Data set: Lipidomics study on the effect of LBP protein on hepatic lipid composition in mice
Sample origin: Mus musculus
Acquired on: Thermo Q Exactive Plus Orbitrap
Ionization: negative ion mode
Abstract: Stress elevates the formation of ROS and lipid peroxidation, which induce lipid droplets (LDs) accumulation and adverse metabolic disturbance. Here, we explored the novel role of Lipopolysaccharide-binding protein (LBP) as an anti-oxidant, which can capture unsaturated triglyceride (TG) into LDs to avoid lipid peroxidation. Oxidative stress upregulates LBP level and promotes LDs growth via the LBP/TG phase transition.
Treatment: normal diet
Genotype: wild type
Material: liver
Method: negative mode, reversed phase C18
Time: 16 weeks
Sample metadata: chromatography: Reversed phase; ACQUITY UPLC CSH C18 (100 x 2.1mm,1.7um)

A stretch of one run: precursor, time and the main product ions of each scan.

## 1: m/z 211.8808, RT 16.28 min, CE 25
MEDIUM: 211.8809. LARGE: 126.9031.

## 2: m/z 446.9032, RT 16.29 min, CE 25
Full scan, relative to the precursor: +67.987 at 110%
MEDIUM: 144.8789 167.9545 227.7760 227.7981. LARGE: 126.9033 174.9542 242.9416.

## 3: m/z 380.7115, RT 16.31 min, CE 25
MEDIUM: 177.9995 244.8848. LARGE: 126.9031 380.7124.

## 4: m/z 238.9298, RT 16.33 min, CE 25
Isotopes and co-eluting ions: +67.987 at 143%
SMALL: 134.1653 171.0099 187.8758 223.0264. MEDIUM: 112.9836 126.9029 195.1364. LARGE: 102.9550.

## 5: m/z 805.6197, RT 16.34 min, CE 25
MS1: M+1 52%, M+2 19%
MEDIUM: 229.9915 380.8039. LARGE: 627.5167 759.6165.

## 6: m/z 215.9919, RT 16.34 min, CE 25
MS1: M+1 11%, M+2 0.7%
SMALL: 125.8716 144.0073 157.8612. LARGE: 215.9915.

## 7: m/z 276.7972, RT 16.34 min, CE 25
LARGE: 126.9032 276.7972.

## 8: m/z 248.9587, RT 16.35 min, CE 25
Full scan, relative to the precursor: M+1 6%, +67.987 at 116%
SMALL: 136.9083 180.9105 180.9711. LARGE: 112.9838.

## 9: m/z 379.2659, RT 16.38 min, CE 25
SMALL: 75.9030 95.1297 110.9274 126.9031 130.8730 146.9596 158.9785 184.8611 227.7635 227.7846. MEDIUM: 242.9416. LARGE: 174.9542.

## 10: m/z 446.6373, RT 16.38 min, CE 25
MEDIUM: 110.1078 135.8948 144.8838 186.1069 242.9413. LARGE: 126.9034 174.9538 226.8515.

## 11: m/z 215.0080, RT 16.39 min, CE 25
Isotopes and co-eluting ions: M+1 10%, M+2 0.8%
SMALL: 214.9591 215.0467 215.0565. LARGE: 215.0078.

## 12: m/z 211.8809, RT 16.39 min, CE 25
MEDIUM: 211.8806. LARGE: 126.9031.

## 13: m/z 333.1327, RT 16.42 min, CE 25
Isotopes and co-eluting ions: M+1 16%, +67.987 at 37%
SMALL: 196.8824 229.7984. MEDIUM: 112.9837. LARGE: 265.1459.

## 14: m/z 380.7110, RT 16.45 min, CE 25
SMALL: 274.1926. MEDIUM: 168.0258 244.8864. LARGE: 126.9031 380.7118.

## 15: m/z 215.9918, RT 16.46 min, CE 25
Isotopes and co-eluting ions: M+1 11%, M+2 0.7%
SMALL: 125.8712 144.0071 157.8617. LARGE: 215.9920.

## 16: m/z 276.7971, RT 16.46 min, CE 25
LARGE: 126.9032 276.7971.

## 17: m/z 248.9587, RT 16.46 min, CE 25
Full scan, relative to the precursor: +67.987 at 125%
SMALL: 136.9080 180.9107. LARGE: 112.9838.

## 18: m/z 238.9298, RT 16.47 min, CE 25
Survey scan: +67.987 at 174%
SMALL: 111.0792 171.0106 195.1003. MEDIUM: 112.9840 126.9030 195.1375 223.0265. LARGE: 102.9550.

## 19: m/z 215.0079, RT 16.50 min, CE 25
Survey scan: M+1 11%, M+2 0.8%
SMALL: 214.9596 214.9689 215.0464 215.0574 215.1267. LARGE: 215.0078.

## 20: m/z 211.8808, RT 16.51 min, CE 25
MEDIUM: 211.8806. LARGE: 126.9031.

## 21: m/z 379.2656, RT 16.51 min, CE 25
SMALL: 79.9320 127.9422 146.0528 146.9589 184.8614 293.1741 333.2477 358.8028. MEDIUM: 242.9420. LARGE: 174.9542.

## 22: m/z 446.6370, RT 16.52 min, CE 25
MEDIUM: 422.7419. LARGE: 126.9030 174.9543 242.9403.

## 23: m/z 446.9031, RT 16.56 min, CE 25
MEDIUM: 80.0980 131.0869 144.8833 279.6903 310.8635. LARGE: 126.9031 174.9540 242.9426.

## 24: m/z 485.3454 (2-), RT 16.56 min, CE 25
MEDIUM: 83.0485 91.7888 126.9025 227.2431 301.5303 301.5610 320.3964 714.7560. LARGE: 111.0794 173.0797 229.1060 247.1162 255.2306 485.3493.

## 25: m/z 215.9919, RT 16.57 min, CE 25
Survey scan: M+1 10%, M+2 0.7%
SMALL: 125.8714 144.0071 157.8610. LARGE: 215.9914.

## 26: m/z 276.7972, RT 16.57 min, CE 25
LARGE: 126.9031 276.7971.

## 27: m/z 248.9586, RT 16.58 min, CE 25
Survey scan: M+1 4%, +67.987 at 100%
SMALL: 136.9079 180.9108. LARGE: 112.9838.

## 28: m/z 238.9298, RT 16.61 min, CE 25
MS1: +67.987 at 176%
SMALL: 151.1102 171.0105 187.9341 195.1007 229.2061. MEDIUM: 112.9838 126.9032 195.1371 223.0262. LARGE: 102.9550.

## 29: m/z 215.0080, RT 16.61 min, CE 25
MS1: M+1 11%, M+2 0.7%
SMALL: 214.9582 215.0468 215.0560. LARGE: 215.0079.

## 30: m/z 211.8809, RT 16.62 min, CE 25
MEDIUM: 211.8808. LARGE: 126.9031.
